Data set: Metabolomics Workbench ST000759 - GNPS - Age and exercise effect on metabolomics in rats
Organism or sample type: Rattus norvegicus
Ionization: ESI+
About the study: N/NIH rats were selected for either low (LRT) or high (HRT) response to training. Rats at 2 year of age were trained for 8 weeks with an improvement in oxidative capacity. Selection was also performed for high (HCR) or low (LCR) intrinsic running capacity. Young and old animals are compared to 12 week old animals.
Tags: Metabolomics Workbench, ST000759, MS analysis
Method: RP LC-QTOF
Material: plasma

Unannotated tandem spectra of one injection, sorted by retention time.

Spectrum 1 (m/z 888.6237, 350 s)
strong (>30%): 628.538 830.571
medium (5-30%): 184.073 627.539

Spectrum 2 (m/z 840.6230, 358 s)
strong (>30%): 782.569
medium (5-30%): 184.073 657.485 781.477

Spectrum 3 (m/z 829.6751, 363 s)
strong (>30%): 646.490 770.483
medium (5-30%): 624.510 645.485 769.479

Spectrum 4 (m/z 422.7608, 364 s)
strong (>30%): 367.194 422.760
weak (<5%): 295.196 419.258

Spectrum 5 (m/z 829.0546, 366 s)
strong (>30%): 645.486 769.474
medium (5-30%): 623.504 646.477 770.483 770.558 806.567 829.050
weak (<5%): 807.575

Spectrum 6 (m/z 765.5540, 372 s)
strong (>30%): 580.539 624.508
medium (5-30%): 579.534 623.502

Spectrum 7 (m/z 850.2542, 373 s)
strong (>30%): 850.247
medium (5-30%): 281.049 341.021 355.069 371.105 429.097 445.116 579.520 782.572 815.218
weak (<5%): 184.073 223.060 267.003 297.086 371.089 577.133 790.495 815.186

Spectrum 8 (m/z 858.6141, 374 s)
strong (>30%): 184.073 758.569 759.574
medium (5-30%): 633.431 798.529
weak (<5%): 673.474

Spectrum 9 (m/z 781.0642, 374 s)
strong (>30%): 184.074 597.485 721.477 758.564 759.572 760.577 761.577
medium (5-30%): 146.982 575.504 598.484 722.468 758.604 762.582
weak (<5%): 185.075 597.521 722.498

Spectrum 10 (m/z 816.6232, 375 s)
strong (>30%): 758.570
medium (5-30%): 184.073 816.619

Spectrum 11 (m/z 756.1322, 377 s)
strong (>30%): 184.072
medium (5-30%): 124.999 579.550

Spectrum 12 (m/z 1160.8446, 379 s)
strong (>30%): 758.570 780.550 1160.842
medium (5-30%): 184.071 759.570 781.556 782.560 782.587 783.563 804.555 805.555
weak (<5%): 745.490 804.587 808.579

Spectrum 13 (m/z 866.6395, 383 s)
strong (>30%): 808.588
medium (5-30%): 184.074 866.639

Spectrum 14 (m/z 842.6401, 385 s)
strong (>30%): 784.585
medium (5-30%): 184.073 659.499 783.492

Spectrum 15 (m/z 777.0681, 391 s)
strong (>30%): 777.068
medium (5-30%): 184.073 718.580 735.579 772.584
weak (<5%): 371.099 502.332 504.327 601.522 747.515 747.584 756.549 757.556 758.573 759.565 759.599 768.563 773.589

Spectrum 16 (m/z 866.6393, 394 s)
strong (>30%): 808.586
medium (5-30%): 184.073 866.636

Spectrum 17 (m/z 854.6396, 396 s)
strong (>30%): 796.586 854.637
medium (5-30%): 184.072

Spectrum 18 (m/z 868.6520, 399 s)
strong (>30%): 810.601
medium (5-30%): 184.073 868.655

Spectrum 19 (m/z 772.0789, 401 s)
strong (>30%): 184.074 760.589 761.588 772.077
medium (5-30%): 599.501 600.504 723.495 724.500

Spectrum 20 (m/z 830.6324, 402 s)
strong (>30%): 184.073 772.585
medium (5-30%): 647.502 771.495 808.579 809.589 810.608
weak (<5%): 812.675

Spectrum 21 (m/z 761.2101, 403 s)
strong (>30%): 184.074
medium (5-30%): 185.077
weak (<5%): 125.000

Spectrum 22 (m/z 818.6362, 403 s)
strong (>30%): 760.584
medium (5-30%): 184.074

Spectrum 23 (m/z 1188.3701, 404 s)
strong (>30%): 760.587 782.568 834.596 856.586 1188.369
medium (5-30%): 184.074 783.570 797.498
weak (<5%): 723.502

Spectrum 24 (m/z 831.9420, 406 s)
strong (>30%): 184.073 810.603 811.602 812.608

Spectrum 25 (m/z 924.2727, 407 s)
strong (>30%): 924.274
medium (5-30%): 281.052 341.019 355.071 371.101 429.089 445.119 836.616 889.230
weak (<5%): 223.064 266.997 503.098 519.139 832.588 833.586 835.598 856.577 857.605

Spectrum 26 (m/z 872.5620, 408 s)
strong (>30%): 872.557
medium (5-30%): 813.483 814.615
weak (<5%): 184.073 689.469 689.516 785.576 787.599 789.620 811.611 812.613 813.601 813.628 832.567 833.573 834.565 834.604

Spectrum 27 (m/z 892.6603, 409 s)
strong (>30%): 834.599
medium (5-30%): 184.072 892.653

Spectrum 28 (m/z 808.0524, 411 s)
strong (>30%): 184.073 786.601 787.603 788.609
medium (5-30%): 185.077

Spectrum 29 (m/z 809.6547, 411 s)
strong (>30%): 184.074 750.514 786.603
medium (5-30%): 625.520 626.518 749.512
weak (<5%): 604.537 649.520 773.508 791.639

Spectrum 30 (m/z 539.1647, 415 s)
strong (>30%): 539.166
medium (5-30%): 147.066 281.054 282.052 283.048 284.050 328.967 329.964 418.035 506.108 522.138
weak (<5%): 148.065 149.066 342.016 343.024 344.019 416.044 417.038

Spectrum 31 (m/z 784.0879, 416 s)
strong (>30%): 184.073
medium (5-30%): 185.076 758.551 780.543
weak (<5%): 124.999 600.508 761.597 781.568 782.557 784.084

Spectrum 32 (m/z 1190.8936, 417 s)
strong (>30%): 786.601 787.605 808.585 809.585 1190.885
medium (5-30%): 184.073 1173.758
weak (<5%): 259.169 749.507 1117.699

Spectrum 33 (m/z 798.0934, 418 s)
strong (>30%): 184.073 786.599 787.601
medium (5-30%): 625.515 626.520 749.510 750.517 798.090

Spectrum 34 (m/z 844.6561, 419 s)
strong (>30%): 786.602
medium (5-30%): 184.074 844.654

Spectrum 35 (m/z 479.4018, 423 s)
strong (>30%): 88.113 479.395
medium (5-30%): 89.117

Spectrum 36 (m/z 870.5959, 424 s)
strong (>30%): 812.616 870.602
medium (5-30%): 184.074 687.533 811.525

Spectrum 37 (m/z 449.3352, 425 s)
strong (>30%): 59.064
medium (5-30%): 350.335 366.213

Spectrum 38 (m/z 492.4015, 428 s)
strong (>30%): 102.128 492.403
medium (5-30%): 101.121 251.042 307.108 363.174 419.236 475.299

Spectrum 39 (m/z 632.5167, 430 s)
strong (>30%): 313.275 615.499
medium (5-30%): 171.116 201.164 257.250 285.217 311.255 359.262 597.484
weak (<5%): 267.217

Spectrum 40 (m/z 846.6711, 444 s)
strong (>30%): 788.617
medium (5-30%): 184.073 846.667

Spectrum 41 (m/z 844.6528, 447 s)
strong (>30%): 682.634 786.600
medium (5-30%): 184.073 664.624 784.585 785.550

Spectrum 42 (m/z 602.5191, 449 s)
strong (>30%): 88.113 602.515
medium (5-30%): 212.122 416.247 417.259
weak (<5%): 262.256

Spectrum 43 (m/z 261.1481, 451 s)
strong (>30%): 98.976 99.976 141.040 159.031 160.032 201.101
medium (5-30%): 140.962 141.000 141.051 143.054 197.128 201.055 244.149

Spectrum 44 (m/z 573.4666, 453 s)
strong (>30%): 59.062 538.503 573.463
medium (5-30%): 286.251 299.263 300.261 313.269 538.481
weak (<5%): 300.281

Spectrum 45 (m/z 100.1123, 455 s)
strong (>30%): 55.057 83.087 100.114
medium (5-30%): 53.042

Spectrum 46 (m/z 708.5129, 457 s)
strong (>30%): 607.393 663.455 708.513
medium (5-30%): 495.266 551.331
weak (<5%): 439.205

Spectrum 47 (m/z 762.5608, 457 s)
strong (>30%): 762.570
medium (5-30%): 184.073 607.392 663.455
weak (<5%): 100.113 495.265 551.329 760.143

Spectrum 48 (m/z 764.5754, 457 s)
strong (>30%): 764.573
medium (5-30%): 102.128 663.456
weak (<5%): 184.072 495.267 551.330 579.535 607.391 665.464 762.137

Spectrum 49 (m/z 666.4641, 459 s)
strong (>30%): 666.470
medium (5-30%): 441.209 497.276 498.280 553.337 554.336 609.400 610.402
weak (<5%): 369.349 384.134 385.148 442.216 495.266 496.270 552.332 630.605 648.626

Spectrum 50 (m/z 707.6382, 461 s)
strong (>30%): 566.562
medium (5-30%): 88.113 429.252

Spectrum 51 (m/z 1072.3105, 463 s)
strong (>30%): 1072.310
medium (5-30%): 355.068 371.100 429.090 445.117 503.101 1037.274
weak (<5%): 266.996 281.048 341.006 341.023 519.137 664.437 851.624 851.653 1012.630 1021.251 1037.326

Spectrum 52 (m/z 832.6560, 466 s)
strong (>30%): 832.656
medium (5-30%): 649.517 670.635 773.510 774.636
weak (<5%): 184.073 517.852 612.605 627.539 630.620 652.619 691.600 772.516 792.557 803.123

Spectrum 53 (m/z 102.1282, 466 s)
strong (>30%): 60.048 60.084 102.130
weak (<5%): 58.068

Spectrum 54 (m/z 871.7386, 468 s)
strong (>30%): 813.687
medium (5-30%): 184.074 871.743
weak (<5%): 812.571

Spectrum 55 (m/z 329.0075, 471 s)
strong (>30%): 98.985 252.995 329.007
medium (5-30%): 174.989 174.997 176.989 251.000 253.017

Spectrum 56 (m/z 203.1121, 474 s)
strong (>30%): 82.999 101.008 143.016 143.056 203.116
medium (5-30%): 102.091 161.094
weak (<5%): 102.129

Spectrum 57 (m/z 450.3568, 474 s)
strong (>30%): 59.063
medium (5-30%): 60.064 60.083 88.116 149.021 351.345 391.282 420.321 433.204 433.350
weak (<5%): 365.116

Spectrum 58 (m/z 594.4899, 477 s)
strong (>30%): 264.268 369.352 576.573
medium (5-30%): 577.463 594.490
weak (<5%): 282.278

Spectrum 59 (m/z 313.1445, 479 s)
strong (>30%): 91.056 149.023 205.084 313.142
medium (5-30%): 239.077 296.196
weak (<5%): 150.937

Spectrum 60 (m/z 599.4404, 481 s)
strong (>30%): 599.445
medium (5-30%): 231.098
weak (<5%): 59.060 59.067 215.170 413.277
